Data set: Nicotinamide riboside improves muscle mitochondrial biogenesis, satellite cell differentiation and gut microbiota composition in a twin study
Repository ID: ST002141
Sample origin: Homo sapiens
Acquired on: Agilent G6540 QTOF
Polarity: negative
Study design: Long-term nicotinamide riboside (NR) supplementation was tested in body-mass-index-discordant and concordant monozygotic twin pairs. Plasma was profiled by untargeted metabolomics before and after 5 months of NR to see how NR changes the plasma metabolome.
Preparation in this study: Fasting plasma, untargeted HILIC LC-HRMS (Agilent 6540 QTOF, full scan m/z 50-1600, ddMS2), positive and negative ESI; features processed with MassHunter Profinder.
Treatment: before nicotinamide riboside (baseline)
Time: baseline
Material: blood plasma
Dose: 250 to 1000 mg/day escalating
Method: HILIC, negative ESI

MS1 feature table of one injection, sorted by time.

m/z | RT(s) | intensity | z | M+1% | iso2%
801.006 | 86 | 8.4e2 | - | - | -
330.996 | 86 | 8.3e2 | - | - | -
805.008 | 86 | 8.2e2 | - | - | -
422.997 | 86 | 1.2e3 | - | - | -
226.995 | 86 | 1.2e3 | - | - | -
450.999 | 86 | 1.2e3 | - | - | -
505.005 | 86 | 1.2e3 | - | - | -
498.997 | 86 | 1.1e3 | - | - | -
681.002 | 86 | 1.0e3 | - | - | -
298.993 | 86 | 9.8e2 | - | - | -
815.007 | 86 | 9.3e2 | - | - | -
722.999 | 86 | 9.2e2 | - | - | -
621.004 | 86 | 8.6e2 | - | - | -
851.011 | 86 | 8.3e2 | - | - | -
259.001 | 87 | 1.3e3 | - | - | -
617.001 | 87 | 1.0e3 | - | - | -
669.008 | 87 | 1.0e3 | - | - | -
587.005 | 87 | 1.0e3 | - | - | -
542.999 | 87 | 9.7e2 | - | - | -
478.997 | 87 | 9.7e2 | - | - | -
839.006 | 87 | 9.2e2 | - | - | -
759.005 | 87 | 8.9e2 | - | - | -
786.995 | 87 | 8.4e2 | - | - | -
510.994 | 87 | 8.3e2 | - | - | -
328.996 | 87 | 8.1e2 | - | - | -
567.000 | 87 | 1.1e3 | - | - | -
362.997 | 87 | 1.1e3 | - | - | -
648.999 | 87 | 1.1e3 | - | - | -
575.002 | 87 | 1.0e3 | - | - | -
488.992 | 87 | 1.0e3 | - | - | -
717.001 | 87 | 1.0e3 | - | - | -
600.999 | 87 | 1.0e3 | - | - | -
428.992 | 87 | 9.9e2 | - | - | -
550.996 | 87 | 9.8e2 | - | - | -
580.286 | 87 | 8.9e2 | - | - | -
651.003 | 87 | 8.4e2 | - | - | -
694.997 | 87 | 8.4e2 | - | - | -
660.991 | 87 | 8.3e2 | - | - | -
773.005 | 87 | 8.0e2 | - | - | -
508.997 | 88 | 1.2e3 | - | - | -
340.996 | 88 | 1.2e3 | - | - | -
392.992 | 88 | 1.2e3 | - | - | -
426.998 | 88 | 1.1e3 | - | - | -
653.007 | 88 | 9.6e2 | - | - | -
113.989 | 88 | 8.2e2 | - | - | -
769.003 | 88 | 8.1e2 | - | - | -
336.991 | 89 | 1.2e3 | - | - | -
580.999 | 89 | 1.2e3 | - | - | -
354.993 | 89 | 1.1e3 | - | - | -
405.001 | 89 | 1.1e3 | - | - | -
624.996 | 89 | 1.0e3 | - | - | -
364.992 | 89 | 1.0e3 | - | - | -
763.010 | 89 | 9.8e2 | - | - | -
461.003 | 89 | 9.3e2 | - | - | -
675.001 | 89 | 9.2e2 | - | - | -
457.000 | 89 | 8.8e2 | - | - | -
645.006 | 89 | 8.6e2 | - | - | -
627.006 | 89 | 1.1e3 | - | - | -
346.994 | 89 | 1.1e3 | - | - | -
505.000 | 89 | 1.0e3 | - | - | -
620.997 | 89 | 1.0e3 | - | - | -
388.999 | 89 | 1.0e3 | - | - | -
256.987 | 89 | 9.8e2 | - | - | -
520.995 | 89 | 9.7e2 | - | - | -
606.996 | 89 | 9.3e2 | - | - | -
625.006 | 89 | 9.0e2 | - | - | -
765.000 | 89 | 9.0e2 | - | - | -
562.999 | 90 | 1.2e3 | - | - | -
631.002 | 90 | 1.1e3 | - | - | -
639.001 | 90 | 1.1e3 | - | - | -
396.992 | 90 | 1.1e3 | - | - | -
710.998 | 90 | 1.0e3 | - | - | -
366.998 | 90 | 9.9e2 | - | - | -
715.005 | 90 | 9.4e2 | - | - | -
558.999 | 90 | 9.2e2 | - | - | -
610.997 | 90 | 8.9e2 | - | - | -
613.002 | 90 | 8.6e2 | - | - | -
212.980 | 90 | 8.3e2 | - | - | -
783.005 | 90 | 8.0e2 | - | - | -
661.009 | 90 | 8.0e2 | - | - | -
80.917 | 90 | 1.0e3 | - | - | -
348.998 | 90 | 1.0e3 | - | - | -
751.004 | 90 | 9.3e2 | - | - | -
695.003 | 90 | 9.0e2 | - | - | -
795.000 | 90 | 8.9e2 | - | - | -
182.825 | 90 | 8.3e2 | - | - | -
775.004 | 90 | 8.2e2 | - | - | -
420.992 | 91 | 1.2e3 | - | - | -
460.996 | 91 | 1.2e3 | - | - | -
480.997 | 91 | 1.1e3 | - | - | -
339.001 | 91 | 1.1e3 | - | - | -
532.995 | 91 | 1.0e3 | - | - | -
555.006 | 91 | 1.0e3 | - | - | -
609.000 | 91 | 1.0e3 | - | - | -
222.765 | 91 | 1.0e3 | - | - | -
434.994 | 91 | 9.6e2 | - | - | -
791.008 | 91 | 8.7e2 | - | - | -
476.997 | 91 | 8.6e2 | - | - | -
817.007 | 91 | 8.3e2 | - | - | -
771.001 | 91 | 8.1e2 | - | - | -
500.992 | 92 | 1.1e3 | - | - | -
394.991 | 92 | 1.1e3 | - | - | -
482.999 | 92 | 1.0e3 | - | - | -
733.014 | 92 | 9.5e2 | - | - | -
849.009 | 92 | 9.4e2 | - | - | -
400.994 | 92 | 1.2e3 | - | - | -
721.005 | 92 | 1.2e3 | - | - | -
414.997 | 92 | 9.7e2 | - | - | -
444.997 | 92 | 9.5e2 | - | - | -
306.993 | 92 | 9.1e2 | - | - | -
607.004 | 92 | 8.2e2 | - | - | -
462.998 | 94 | 1.2e3 | - | - | -
426.993 | 94 | 1.1e3 | - | - | -
595.005 | 94 | 9.5e2 | - | - | -
552.998 | 94 | 1.3e3 | - | - | -
342.993 | 94 | 1.1e3 | - | - | -
282.156 | 94 | 8.8e2 | - | - | -
428.995 | 94 | 8.7e2 | - | - | -
492.992 | 95 | 1.1e3 | - | - | -
431.000 | 95 | 9.5e2 | - | - | -
291.003 | 95 | 8.8e2 | - | - | -
600.997 | 96 | 1.0e3 | - | - | -
661.001 | 96 | 9.9e2 | - | - | -
797.002 | 96 | 9.5e2 | - | - | -
436.999 | 96 | 9.2e2 | - | - | -
302.046 | 96 | 9.1e2 | - | - | -
304.988 | 96 | 8.2e2 | - | - | -
468.996 | 97 | 1.2e3 | - | - | -
522.998 | 97 | 1.2e3 | - | - | -
412.996 | 97 | 1.1e3 | - | - | -
677.004 | 97 | 9.1e2 | - | - | -
667.001 | 97 | 9.0e2 | - | - | -
256.985 | 97 | 8.4e2 | - | - | -
681.015 | 97 | 8.3e2 | - | - | -
344.989 | 98 | 1.2e3 | - | - | -
498.997 | 98 | 1.2e3 | - | - | -
618.999 | 98 | 1.1e3 | - | - | -
450.998 | 98 | 9.4e2 | - | - | -
360.993 | 98 | 9.0e2 | - | - | -
724.996 | 98 | 8.7e2 | - | - | -
508.998 | 98 | 8.7e2 | - | - | -
443.001 | 98 | 8.5e2 | - | - | -
693.003 | 98 | 8.1e2 | - | - | -
865.002 | 98 | 8.0e2 | - | - | -
314.991 | 98 | 1.2e3 | - | - | -
384.993 | 98 | 1.2e3 | - | - | -
488.994 | 98 | 8.6e2 | - | - | -
546.999 | 99 | 1.2e3 | - | - | -
334.994 | 99 | 1.2e3 | - | - | -
240.991 | 99 | 8.3e2 | - | - | -
454.996 | 100 | 1.0e3 | - | - | -
392.995 | 100 | 1.0e3 | - | - | -
578.998 | 100 | 1.0e3 | - | - | -
426.998 | 100 | 8.8e2 | - | - | -
495.005 | 100 | 8.7e2 | - | - | -
304.992 | 100 | 8.5e2 | - | - | -
741.011 | 100 | 8.2e2 | - | - | -
244.987 | 100 | 1.2e3 | - | - | -
533.000 | 100 | 1.0e3 | - | - | -
342.986 | 100 | 9.2e2 | - | - | -
362.993 | 100 | 8.9e2 | - | - | -
829.008 | 100 | 8.2e2 | - | - | -
767.000 | 100 | 8.1e2 | - | - | -
291.000 | 100 | 8.0e2 | - | - | -
340.997 | 101 | 1.1e3 | - | - | -
616.998 | 101 | 1.0e3 | - | - | -
541.000 | 101 | 1.0e3 | - | - | -
274.992 | 101 | 1.0e3 | - | - | -
465.003 | 101 | 9.4e2 | - | - | -
524.996 | 101 | 9.3e2 | - | - | -
737.006 | 101 | 8.7e2 | - | - | -
518.996 | 101 | 1.2e3 | - | - | -
418.994 | 101 | 1.2e3 | - | - | -
378.998 | 101 | 1.1e3 | - | - | -
507.001 | 101 | 1.1e3 | - | - | -
461.001 | 101 | 9.7e2 | - | - | -
570.997 | 101 | 9.5e2 | - | - | -
446.999 | 101 | 8.9e2 | - | - | -
615.001 | 102 | 9.8e2 | - | - | -
474.998 | 102 | 9.4e2 | - | - | -
635.000 | 102 | 9.2e2 | - | - | -
672.995 | 102 | 8.4e2 | - | - | -
476.989 | 102 | 8.1e2 | - | - | -
420.992 | 102 | 8.0e2 | - | - | -
599.001 | 103 | 1.2e3 | - | - | -
502.998 | 103 | 1.2e3 | - | - | -
478.991 | 103 | 9.8e2 | - | - | -
687.008 | 103 | 9.3e2 | - | - | -
568.998 | 103 | 9.2e2 | - | - | -
579.004 | 103 | 8.8e2 | - | - | -
517.005 | 103 | 8.7e2 | - | - | -
308.039 | 103 | 8.6e2 | - | - | -
981.025 | 103 | 8.0e2 | - | - | -
526.991 | 103 | 9.5e2 | - | - | -
242.988 | 103 | 8.4e2 | - | - | -
476.278 | 103 | 8.4e2 | - | - | -
484.997 | 104 | 1.3e3 | - | - | -
316.986 | 104 | 1.1e3 | - | - | -
450.993 | 104 | 1.0e3 | - | - | -
716.998 | 104 | 9.3e2 | - | - | -
392.988 | 104 | 9.3e2 | - | - | -
749.002 | 104 | 8.9e2 | - | - | -
809.003 | 105 | 9.8e2 | - | - | -
292.989 | 105 | 9.8e2 | - | - | -
490.998 | 105 | 9.5e2 | - | - | -
334.991 | 105 | 9.3e2 | - | - | -
274.996 | 105 | 9.2e2 | - | - | -
715.005 | 105 | 8.4e2 | - | - | -
679.005 | 105 | 8.3e2 | - | - | -
723.003 | 105 | 8.0e2 | - | - | -
307.003 | 105 | 9.6e2 | - | - | -
1033.994 | 105 | 8.1e2 | - | - | -
488.989 | 105 | 8.0e2 | - | - | -
548.999 | 106 | 1.2e3 | - | - | -
538.998 | 106 | 1.1e3 | - | - | -
402.993 | 106 | 1.0e3 | - | - | -
487.001 | 106 | 1.1e3 | - | - | -
691.000 | 106 | 9.9e2 | - | - | -
693.003 | 106 | 9.4e2 | - | - | -
302.987 | 107 | 1.1e3 | - | - | -
338.995 | 107 | 1.0e3 | - | - | -
669.001 | 107 | 1.0e3 | - | - | -
745.004 | 107 | 9.3e2 | - | - | -
591.002 | 107 | 8.6e2 | - | - | -
412.993 | 107 | 8.4e2 | - | - | -
382.998 | 108 | 1.0e3 | - | - | -
550.995 | 108 | 9.1e2 | - | - | -
613.005 | 108 | 8.9e2 | - | - | -
320.999 | 108 | 8.3e2 | - | - | -
881.015 | 108 | 8.0e2 | - | - | -
466.995 | 108 | 1.0e3 | - | - | -
422.999 | 108 | 9.8e2 | - | - | -
306.994 | 108 | 9.3e2 | - | - | -
370.994 | 109 | 1.1e3 | - | - | -
262.993 | 109 | 1.0e3 | - | - | -
681.004 | 109 | 9.0e2 | - | - | -
434.997 | 109 | 9.8e2 | - | - | -
336.991 | 109 | 9.7e2 | - | - | -
576.992 | 109 | 9.6e2 | - | - | -
378.995 | 109 | 9.0e2 | - | - | -
496.997 | 109 | 8.8e2 | - | - | -
637.001 | 109 | 8.8e2 | - | - | -
440.996 | 110 | 1.2e3 | - | - | -
480.993 | 110 | 9.5e2 | - | - | -
294.991 | 110 | 9.1e2 | - | - | -
773.004 | 110 | 8.6e2 | - | - | -
212.995 | 110 | 8.4e2 | - | - | -
368.990 | 111 | 1.2e3 | - | - | -
704.999 | 111 | 1.1e3 | - | - | -
685.003 | 111 | 9.8e2 | - | - | -
568.993 | 111 | 9.5e2 | - | - | -
322.992 | 111 | 9.2e2 | - | - | -
398.998 | 111 | 9.2e2 | - | - | -
600.998 | 111 | 9.1e2 | - | - | -
352.990 | 111 | 8.9e2 | - | - | -
426.985 | 111 | 8.8e2 | - | - | -
364.996 | 111 | 8.7e2 | - | - | -
474.990 | 111 | 8.6e2 | - | - | -
574.995 | 111 | 8.4e2 | - | - | -
781.003 | 111 | 8.2e2 | - | - | -
501.001 | 111 | 8.0e2 | - | - | -
197.069 | 111 | 1.2e3 | - | - | -
274.991 | 111 | 1.1e3 | - | - | -
379.000 | 111 | 1.0e3 | - | - | -
631.001 | 111 | 9.6e2 | - | - | -
388.996 | 111 | 9.5e2 | - | - | -
641.001 | 111 | 9.5e2 | - | - | -
342.985 | 111 | 9.2e2 | - | - | -
424.993 | 112 | 1.2e3 | - | - | -
382.995 | 112 | 1.2e3 | - | - | -
566.993 | 112 | 1.1e3 | - | - | -
655.002 | 112 | 1.1e3 | - | - | -
344.987 | 112 | 1.1e3 | - | - | -
306.999 | 112 | 1.1e3 | - | - | -
627.006 | 112 | 1.1e3 | - | - | -
442.994 | 112 | 1.1e3 | - | - | -
392.993 | 112 | 9.9e2 | - | - | -
398.991 | 112 | 8.7e2 | - | - | -
686.998 | 112 | 8.6e2 | - | - | -
563.002 | 112 | 1.1e3 | - | - | -
789.005 | 112 | 1.1e3 | - | - | -
402.999 | 112 | 9.5e2 | - | - | -
666.995 | 112 | 8.9e2 | - | - | -
711.002 | 112 | 8.2e2 | - | - | -
470.994 | 113 | 1.2e3 | - | - | -
296.997 | 113 | 1.2e3 | - | - | -
455.001 | 113 | 1.1e3 | - | - | -
228.993 | 113 | 1.1e3 | - | - | -
482.997 | 113 | 1.1e3 | - | - | -
544.994 | 113 | 1.1e3 | - | - | -
464.998 | 113 | 1.0e3 | - | - | -
481.002 | 113 | 9.3e2 | - | - | -
538.994 | 113 | 8.9e2 | - | - | -
428.995 | 113 | 8.8e2 | - | - | -
673.002 | 113 | 8.3e2 | - | - | -
579.006 | 113 | 8.1e2 | - | - | -
859.001 | 113 | 8.0e2 | - | - | -
531.003 | 113 | 8.0e2 | - | - | -
259.002 | 114 | 1.2e3 | - | - | -
619.001 | 114 | 1.1e3 | - | - | -
226.993 | 114 | 1.1e3 | - | - | -
533.002 | 114 | 1.1e3 | - | - | -
514.997 | 114 | 9.9e2 | - | - | -
689.000 | 114 | 9.8e2 | - | - | -
222.999 | 114 | 8.1e2 | - | - | -
334.995 | 114 | 1.3e3 | - | - | -
420.998 | 114 | 1.2e3 | - | - | -
594.999 | 114 | 9.4e2 | - | - | -
763.002 | 114 | 8.5e2 | - | - | -
725.002 | 114 | 8.5e2 | - | - | -
633.005 | 114 | 8.3e2 | - | - | -
626.994 | 114 | 8.0e2 | - | - | -
414.998 | 115 | 1.1e3 | - | - | -
492.999 | 115 | 8.6e2 | - | - | -
440.999 | 116 | 1.2e3 | - | - | -
557.001 | 116 | 1.1e3 | - | - | -
346.991 | 116 | 8.9e2 | - | - | -
410.995 | 116 | 8.6e2 | - | - | -
510.997 | 116 | 1.2e3 | - | - | -
300.995 | 116 | 1.1e3 | - | - | -
348.996 | 116 | 1.1e3 | - | - | -
396.992 | 116 | 1.1e3 | - | - | -
386.995 | 116 | 1.1e3 | - | - | -
545.000 | 116 | 1.0e3 | - | - | -
516.998 | 116 | 1.0e3 | - | - | -
526.999 | 116 | 1.0e3 | - | - | -
532.991 | 116 | 9.8e2 | - | - | -
333.001 | 116 | 9.1e2 | - | - | -
476.995 | 116 | 8.9e2 | - | - | -
727.002 | 116 | 8.6e2 | - | - | -
542.997 | 117 | 1.2e3 | - | - | -
675.006 | 117 | 1.0e3 | - | - | -
581.004 | 117 | 1.0e3 | - | - | -
598.999 | 117 | 9.9e2 | - | - | -
485.002 | 117 | 9.7e2 | - | - | -
466.999 | 117 | 9.6e2 | - | - | -
845.009 | 117 | 8.7e2 | - | - | -
558.999 | 117 | 8.6e2 | - | - | -
721.005 | 117 | 8.6e2 | - | - | -
312.992 | 117 | 8.4e2 | - | - | -
528.988 | 117 | 8.3e2 | - | - | -
512.998 | 117 | 1.1e3 | - | - | -
508.990 | 117 | 1.1e3 | - | - | -
444.993 | 117 | 1.0e3 | - | - | -
506.989 | 117 | 1.0e3 | - | - | -
596.998 | 117 | 9.8e2 | - | - | -
352.994 | 117 | 8.9e2 | - | - | -
699.001 | 117 | 8.5e2 | - | - | -
284.997 | 117 | 8.2e2 | - | - | -
678.999 | 117 | 8.0e2 | - | - | -
871.006 | 117 | 8.0e2 | - | - | -
346.997 | 118 | 9.8e2 | - | - | -
687.005 | 118 | 9.0e2 | - | - | -
627.007 | 118 | 8.9e2 | - | - | -
769.003 | 118 | 8.7e2 | - | - | -
489.000 | 118 | 8.1e2 | - | - | -
412.988 | 119 | 9.9e2 | - | - | -
344.984 | 119 | 9.6e2 | - | - | -
320.997 | 119 | 9.0e2 | - | - | -
580.998 | 119 | 1.1e3 | - | - | -
563.003 | 119 | 9.3e2 | - | - | -
434.996 | 120 | 1.2e3 | - | - | -
350.995 | 120 | 1.2e3 | - | - | -
424.987 | 120 | 1.1e3 | - | - | -
447.000 | 120 | 1.0e3 | - | - | -
480.995 | 120 | 9.9e2 | - | - | -
292.987 | 120 | 9.9e2 | - | - | -
707.004 | 120 | 9.6e2 | - | - | -
523.003 | 120 | 9.4e2 | - | - | -
604.999 | 120 | 8.4e2 | - | - | -
771.006 | 120 | 8.1e2 | - | - | -
454.993 | 120 | 8.1e2 | - | - | -
348.991 | 120 | 9.4e2 | - | - | -
530.997 | 120 | 9.2e2 | - | - | -
602.993 | 120 | 8.7e2 | - | - | -
729.002 | 120 | 8.3e2 | - | - | -
761.005 | 120 | 8.2e2 | - | - | -
510.987 | 120 | 8.1e2 | - | - | -
520.997 | 121 | 1.0e3 | - | - | -
697.001 | 121 | 1.0e3 | - | - | -
556.995 | 121 | 9.9e2 | - | - | -
634.998 | 121 | 9.7e2 | - | - | -
745.004 | 121 | 8.0e2 | - | - | -
529.006 | 122 | 1.0e3 | - | - | -
465.003 | 122 | 1.0e3 | - | - | -
452.998 | 122 | 9.5e2 | - | - | -
577.004 | 122 | 9.1e2 | - | - | -
747.002 | 122 | 8.9e2 | - | - | -
1033.989 | 122 | 8.4e2 | - | - | -
288.998 | 122 | 8.4e2 | - | - | -
765.004 | 122 | 8.1e2 | - | - | -
681.000 | 122 | 8.0e2 | - | - | -
775.007 | 122 | 8.9e2 | - | - | -
630.993 | 122 | 8.2e2 | - | - | -
456.995 | 123 | 1.0e3 | - | - | -
550.997 | 123 | 9.4e2 | - | - | -
663.009 | 123 | 9.1e2 | - | - | -
571.004 | 123 | 8.1e2 | - | - | -
226.995 | 123 | 1.2e3 | - | - | -
490.994 | 123 | 1.1e3 | - | - | -
